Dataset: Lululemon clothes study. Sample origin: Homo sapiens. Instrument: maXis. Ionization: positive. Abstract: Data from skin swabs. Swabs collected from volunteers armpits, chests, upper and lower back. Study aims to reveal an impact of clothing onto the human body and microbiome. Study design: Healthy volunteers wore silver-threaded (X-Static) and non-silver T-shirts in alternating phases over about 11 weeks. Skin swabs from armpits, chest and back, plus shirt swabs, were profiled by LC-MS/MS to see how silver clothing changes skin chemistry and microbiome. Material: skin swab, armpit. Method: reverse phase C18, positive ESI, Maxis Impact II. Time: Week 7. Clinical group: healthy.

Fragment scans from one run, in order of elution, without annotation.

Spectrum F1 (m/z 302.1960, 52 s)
302.193 999
102.095 395
225.014 354
202.106 333
203.051 323
208.105 302
128.105 291
116.068 281
123.082 281
247.080 281
274.933 270
257.042 260
123.115 250
210.993 250
222.996 250
285.099 250
157.082 239
228.135 239
270.035 239
226.040 229
229.011 219
232.924 219
186.093 177
282.955 156
103.854 94

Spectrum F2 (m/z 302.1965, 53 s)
302.198 999
250.936 222
284.965 222
97.100 187
157.079 181
205.088 181
149.097 175
231.001 169
242.063 169
254.921 169
223.065 164
102.090 158
221.068 158
283.911 158
140.068 146
255.022 140
123.119 134
154.087 123
242.144 123
241.073 117
171.100 111
282.915 88
284.041 70

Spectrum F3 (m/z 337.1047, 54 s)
259.068 999
248.137 465
320.893 418
310.034 139

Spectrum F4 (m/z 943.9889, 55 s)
943.998 999
816.108 245
535.809 237
866.412 237
283.116 210
921.924 202
569.941 193
802.709 175
775.034 158
716.719 123
846.319 105
704.382 53
835.473 53

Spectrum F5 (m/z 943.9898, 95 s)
943.990 999
386.108 412
183.098 284
825.807 202
830.093 202
241.921 55

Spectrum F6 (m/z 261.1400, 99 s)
245.093 999
132.102 727
225.146 636
199.047 600
206.903 581
159.094 454
86.057 418
244.114 418
224.931 382
144.085 363
172.018 363
132.078 327
215.057 309

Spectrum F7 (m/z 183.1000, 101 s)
183.099 999
159.968 448
177.979 175
84.961 171
162.008 137
141.952 132
166.086 132
180.017 128
97.969 111
160.973 111
90.937 107
131.970 107
178.982 102
170.899 98
166.986 90
167.111 77
179.993 77

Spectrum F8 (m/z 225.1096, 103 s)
225.110 999
200.984 289
207.990 280
158.967 263
191.106 245
206.960 245
207.100 210
210.034 210
162.025 193
165.045 175
141.929 131

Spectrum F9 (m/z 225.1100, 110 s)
225.110 999
159.968 210
223.166 203
202.997 195
170.059 158
207.032 143
209.112 135
216.868 98

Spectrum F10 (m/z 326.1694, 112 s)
326.169 999
265.069 324
288.164 203
99.080 196
282.172 189
306.949 189
134.049 182
152.106 155
308.151 155
309.144 149
307.148 128
209.091 122
213.099 122
202.178 108
228.102 101
298.733 61
160.001 40

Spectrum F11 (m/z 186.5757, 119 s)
166.062 999
157.055 830
148.046 520
175.064 520
185.025 506
97.989 478
83.084 436
161.985 408
183.055 380
157.027 366
111.079 338
157.006 338
165.092 324
160.026 310
168.112 281
176.021 281
176.140 141
88.873 84

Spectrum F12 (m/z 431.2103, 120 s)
257.150 999
111.080 487
275.161 446
129.068 177
201.055 156
240.121 121
258.150 119
183.045 117
147.076 114
276.164 114
327.137 113
221.046 111
219.065 107
130.050 89
268.095 87
310.107 86
373.102 78
276.132 77
239.138 73
251.073 72
329.114 72
259.153 68
371.119 66
415.113 66
269.081 64
185.022 57
277.168 56
251.108 55

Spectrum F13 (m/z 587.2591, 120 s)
587.261 999
450.188 645
279.079 400
297.141 377
311.154 225
269.077 222
257.155 206
258.074 187
313.109 187
327.129 179
240.063 175
258.157 175
184.056 167
459.177 159
483.140 155
219.069 152
315.109 148
329.110 148
233.049 144
240.134 144
373.104 144
203.043 132
221.054 132
250.066 132
185.035 128
210.031 124
269.126 124
391.129 124

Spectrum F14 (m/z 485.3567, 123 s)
485.359 999
102.090 156
302.194 148
184.170 114
331.123 92
347.185 92
175.140 87
231.965 85
123.115 79
283.151 79
437.234 79
177.019 77
185.174 77
196.971 77
303.193 77
317.996 77
300.053 74
146.095 61
210.037 61
286.204 58
356.227 55
353.676 53
356.167 53
439.498 53
344.275 42
483.013 42
200.113 40
285.130 37

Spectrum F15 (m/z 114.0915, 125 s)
114.092 999
106.733 141

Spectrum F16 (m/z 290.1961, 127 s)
290.195 999
169.056 263
252.059 243
123.042 230
255.130 209
260.094 203
208.007 175
162.023 169
210.060 162
271.129 162
272.011 162
246.126 155
248.177 155
248.984 149
156.890 142
204.124 142
147.042 135
275.078 128
276.099 115
272.146 108
121.101 95
172.073 54

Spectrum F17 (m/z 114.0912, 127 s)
114.091 999
114.070 223

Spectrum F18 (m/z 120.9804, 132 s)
84.961 999
120.981 248
102.971 230
119.011 195

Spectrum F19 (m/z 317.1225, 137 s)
197.083 999
227.094 936
209.081 833
251.091 555
102.094 523
219.103 420
317.127 420
183.060 389
263.083 380
179.065 373
184.073 365
281.105 365
194.057 357
185.085 349
178.064 293
170.059 270
228.096 270
274.078 262
225.077 254
299.083 246
133.050 238
182.058 238
203.111 238
208.076 230
216.124 230
103.060 222
223.059 222
280.235 222

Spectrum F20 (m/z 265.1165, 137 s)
265.114 999
223.097 390
160.092 240
210.092 233
245.100 233
166.060 218
174.095 210
94.963 188
211.072 180
99.041 173
185.087 158
197.077 158
244.169 158
236.133 150
247.062 128
201.010 98
253.105 90

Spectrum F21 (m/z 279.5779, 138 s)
268.071 999
185.084 584
232.066 509
259.063 452
186.039 283
277.078 283
263.930 264
268.035 258
223.063 239
269.073 239
185.011 232
178.027 226
225.008 226
155.037 220
227.999 214
229.007 214
241.051 214
248.076 207
161.043 201
168.037 201
243.015 201
95.046 195
210.996 195
261.043 195
109.015 189
168.073 189
214.047 182
184.071 176

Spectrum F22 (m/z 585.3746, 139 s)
585.371 999
102.093 375
460.064 245
352.937 215
302.192 210
520.040 200
162.078 175
402.216 175
508.223 175
580.039 170
84.042 160
124.122 155
344.059 155
355.144 150
298.123 145
485.361 145
283.099 140
300.176 140
327.133 140
188.021 135
343.210 135
498.158 135
274.061 130
281.155 130
350.193 130
517.609 130
370.974 125
379.104 125

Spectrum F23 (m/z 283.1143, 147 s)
283.116 999
201.080 127
265.140 118
281.134 115
255.035 95
162.058 90
254.082 90
280.081 90
277.035 87
272.057 84
259.071 81
272.912 81
125.051 78
207.103 78
209.123 75
257.244 75
249.131 69
121.147 66
259.026 66
233.024 64
272.764 61
263.167 55
265.103 55
139.078 52
217.018 52
224.999 52
258.968 52
263.914 49

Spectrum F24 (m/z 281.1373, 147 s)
281.134 999
265.141 435
259.033 351
120.082 314
210.129 296
143.004 287
194.921 287
202.963 268
109.067 259
278.939 250
105.037 213
262.125 213
279.172 204
114.062 185
257.030 185
161.094 176
263.911 166
124.084 130
136.076 92

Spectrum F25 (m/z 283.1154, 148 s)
283.113 999
219.020 70
265.144 66
247.127 56
244.040 50
151.039 49
121.057 47
210.120 45
266.139 45
124.073 43
255.031 43
267.155 43
241.013 42
263.907 42
211.111 40
123.046 38
193.021 36
199.055 36
264.127 36
214.117 33
278.041 33
264.095 31
258.029 30
260.033 30
265.268 30
226.054 26
127.882 19
200.062 19

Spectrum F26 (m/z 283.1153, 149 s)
283.119 999
265.140 727
281.130 403
277.073 313
238.993 303
267.165 303
272.037 303
189.008 293
220.017 283
139.052 262
252.949 252
207.097 242
241.045 232
172.067 222
219.041 222
259.211 222
119.085 161
230.889 161
268.078 161
219.754 61

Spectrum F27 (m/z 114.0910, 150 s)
114.091 999
107.605 193

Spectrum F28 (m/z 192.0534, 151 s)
113.079 999
160.011 999
162.967 916
168.073 833
175.045 833
100.114 611
174.978 583
174.132 527
173.004 333

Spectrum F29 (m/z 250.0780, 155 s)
193.064 999
107.047 901
170.998 804
115.037 755
193.132 755
158.998 731
87.041 706
136.088 706
233.114 706
224.021 682
231.013 682
98.983 633
200.994 633
133.052 609
191.065 609
183.015 585
217.159 585
182.081 560
102.094 536
209.947 512
241.076 512
192.986 487
194.999 487
232.074 463
184.059 390
147.020 341
221.047 341
101.056 292

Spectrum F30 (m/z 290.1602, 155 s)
290.164 999
271.169 655
125.099 324
154.121 263
129.842 257
113.065 243
102.090 203
185.038 196
113.082 189
130.050 189
160.097 189
271.086 189
91.983 182
83.085 162
101.068 162
113.051 162
140.063 155
147.076 155
259.215 155
211.147 149
250.079 149
286.065 149
144.073 142
95.089 128
174.079 128
273.001 128
272.156 122
232.848 108

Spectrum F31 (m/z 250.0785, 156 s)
191.099 999
184.053 721
229.068 611
250.078 611
98.977 555
202.036 555
202.016 537
234.956 537
193.066 518
231.059 500
232.921 444
233.043 444
162.025 407
183.028 389
233.112 389
169.089 351
163.074 333
158.095 278
221.067 278
176.979 130

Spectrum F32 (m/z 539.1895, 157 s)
539.190 999
360.195 150
383.144 150
253.051 146
317.087 146
244.047 142
473.193 142
401.107 138
192.057 134
216.042 130
251.119 130
446.809 130
176.122 126
318.070 126
323.138 126
163.076 122
170.018 122
226.112 122
402.095 122
299.101 114
211.071 110
279.129 110
283.163 110
368.994 110
414.472 110
536.131 106
265.112 102
309.123 102

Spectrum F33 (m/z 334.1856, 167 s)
334.187 999
230.052 130
297.093 110
114.069 101
220.160 101
89.061 92
146.117 92
185.073 89
188.098 89
113.061 86
273.141 86
140.073 80
252.137 80
274.910 80
318.035 80
230.076 74
149.058 71
305.124 71
328.158 71
255.032 68
315.137 68
277.041 65
316.025 65
160.029 62
222.159 56
315.207 56
164.080 53
263.139 53

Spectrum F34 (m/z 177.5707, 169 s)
111.081 999
166.065 193
145.028 172
106.946 156
134.058 151
139.040 140
113.962 130
142.018 130
175.040 120
112.078 114
124.007 104
149.012 104
152.071 104
159.969 104
109.067 99
168.019 88
157.015 83
158.015 83

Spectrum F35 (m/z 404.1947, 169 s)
257.151 999
129.065 494
111.082 441
269.116 417
287.130 341
209.060 156
251.106 156
101.070 135
220.084 135
258.144 135
274.095 132
130.070 123
270.102 120
246.094 118
397.171 115
289.031 112
173.119 109
197.116 109
201.058 106
287.085 106
314.070 106
393.042 106
395.173 106
257.234 103
336.156 100
378.109 100
97.993 97
276.123 97

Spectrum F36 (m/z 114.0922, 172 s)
114.090 999
96.082 269

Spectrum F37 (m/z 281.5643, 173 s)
181.048 999
279.063 473
271.102 401
271.053 375
262.046 339
255.041 330
211.013 294
153.055 285
238.030 285
98.978 277
270.702 277
219.138 268
109.065 259
216.147 259
133.098 250
220.017 250
237.031 250
247.055 250
263.122 250
158.110 241
199.033 232
155.062 223
199.010 223
217.135 223
263.086 223
170.977 214
265.138 214
271.217 205

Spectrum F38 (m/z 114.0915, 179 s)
114.093 999
112.270 86

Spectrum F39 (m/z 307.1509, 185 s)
307.150 999
291.130 215
162.012 168
203.028 168
165.007 164
235.093 159
223.029 138
182.126 134
104.998 125
195.102 112
219.106 112
249.129 112
305.138 112
120.010 108
305.120 108
149.097 99
260.158 99
263.099 99
112.078 95
99.040 90
261.104 90
146.116 86
191.065 86
220.076 86
291.092 86
209.062 82
245.078 82
298.171 82

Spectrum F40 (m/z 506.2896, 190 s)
506.287 999
269.170 176
189.077 148
432.114 140
107.046 136
362.091 136
131.091 132
418.655 132
453.154 132
480.286 132
162.020 128
176.037 128
398.450 128
387.146 124
163.076 120
448.317 120
181.053 116
208.134 116
249.148 116
381.092 116
474.221 116
270.183 112
85.018 108
185.154 108
191.046 108
317.147 108
365.126 108
167.139 104

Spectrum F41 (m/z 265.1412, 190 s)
265.141 999
226.103 410
191.029 352
202.053 328
169.102 295
256.130 295
219.020 279
243.991 270
200.068 262
217.085 246
164.039 237
131.089 229
163.115 221
179.052 221
212.027 213
224.952 213
209.123 205
119.087 197
231.137 197
142.017 188
176.090 188
199.083 188
249.113 188
201.004 180
242.144 180
221.118 172

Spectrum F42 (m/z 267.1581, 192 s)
267.156 999
227.116 377
221.145 289
158.995 277
144.001 266
198.904 266
155.070 244
251.182 244
121.099 211
247.033 211
249.116 211
97.065 200
134.106 200
250.104 200
185.111 178
240.057 178
195.214 166
248.950 144
231.110 133
76.050 100
223.172 78

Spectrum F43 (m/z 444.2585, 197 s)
233.078 999
444.258 225
230.138 123
234.082 115
216.125 107
235.081 40
233.119 36
176.096 31
250.154 29
173.080 28
287.043 28
244.093 27
433.108 27
231.100 24
181.045 23
121.029 23
232.851 23
442.259 23
235.139 22
373.087 22
209.036 21
84.081 21

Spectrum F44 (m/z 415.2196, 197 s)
233.078 999
234.080 443
263.141 146
175.976 142
413.207 142
89.059 134
233.024 134
312.169 134
133.091 129
226.106 129
373.691 129
343.214 121
209.085 112
235.102 112
198.146 108
369.277 108
147.083 103
305.823 103
413.163 103
167.070 99
361.239 99
374.820 99
223.142 95
231.140 95
271.096 90
83.889 86
145.066 86
229.765 86

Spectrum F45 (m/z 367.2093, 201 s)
367.206 999
211.025 290
216.976 268
235.982 246
349.107 246
143.032 232
192.060 232
191.095 224
365.193 224
184.050 217
252.130 217
251.121 210
285.133 210
333.274 203
193.994 195
223.133 195
310.169 195
178.998 188
350.200 188
95.087 181
351.203 181
215.141 174
152.103 166
110.038 159
185.084 159
305.179 159
184.072 152
291.150 152

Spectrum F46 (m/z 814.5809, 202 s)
814.574 999
617.226 157
319.129 148
295.906 135
379.209 135
804.976 135
357.144 127
444.093 127
483.809 127
693.183 119
479.268 114
548.135 114
773.087 114
491.094 110
511.195 110
181.045 106
300.114 106
331.133 106
350.070 106
415.129 106
450.174 106
454.095 102
299.076 93
381.169 93
452.073 93
594.570 93
812.452 93
409.045 89

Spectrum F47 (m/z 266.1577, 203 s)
197.096 999
240.056 924
249.062 899
219.044 874
150.047 774
195.013 774
122.023 724
121.094 700
183.100 700
207.069 674
242.091 674
245.064 674
247.118 674
257.170 674
247.064 649
204.128 574
225.154 574
222.120 550
153.038 524
219.067 524
241.038 524
263.080 475
263.144 475
246.899 400
174.063 150

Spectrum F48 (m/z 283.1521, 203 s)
283.150 999
248.099 252
116.016 237
273.113 237
99.044 222
129.090 215
128.110 207
212.099 207
265.164 200
186.991 192
201.018 192
101.074 178
222.806 178
157.105 170
278.942 163
223.135 155
237.177 148
161.091 141
212.927 141
240.989 141
263.904 141
165.084 133
227.125 96
156.133 59

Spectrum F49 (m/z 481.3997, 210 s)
481.399 999
342.266 206
140.141 126
141.144 53
84.081 51
317.083 48
120.045 45
479.265 44
283.099 43
212.004 42
297.113 40
274.890 39
125.127 38
178.059 37
309.141 37
363.111 37
237.088 36
353.832 36
357.118 36
365.194 36
454.112 36
123.110 34
137.065 33
179.046 33
423.210 33
196.060 32
298.113 32
353.061 32

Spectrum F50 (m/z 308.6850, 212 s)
179.047 999
162.024 552
307.156 314
116.017 296
76.020 215
257.075 215
236.099 209
128.085 203
233.167 203
244.094 197
93.075 186
186.928 180
247.130 168
244.156 163
251.192 163
218.022 157
289.041 157
150.990 151
164.014 151
85.029 145
93.059 145
176.016 145
233.040 139
273.070 139
255.016 128
181.041 122
187.152 122
291.161 122

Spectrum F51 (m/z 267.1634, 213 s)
95.085 999
85.037 969
93.073 941
200.026 911
175.108 881
121.029 852
109.100 823
196.094 764
244.097 764
251.113 764
263.080 764
185.076 735
209.116 735
233.113 735
244.153 705
84.094 676
122.022 676
133.103 676
195.139 676
84.041 646
253.148 646
249.098 558
249.211 441
234.123 323
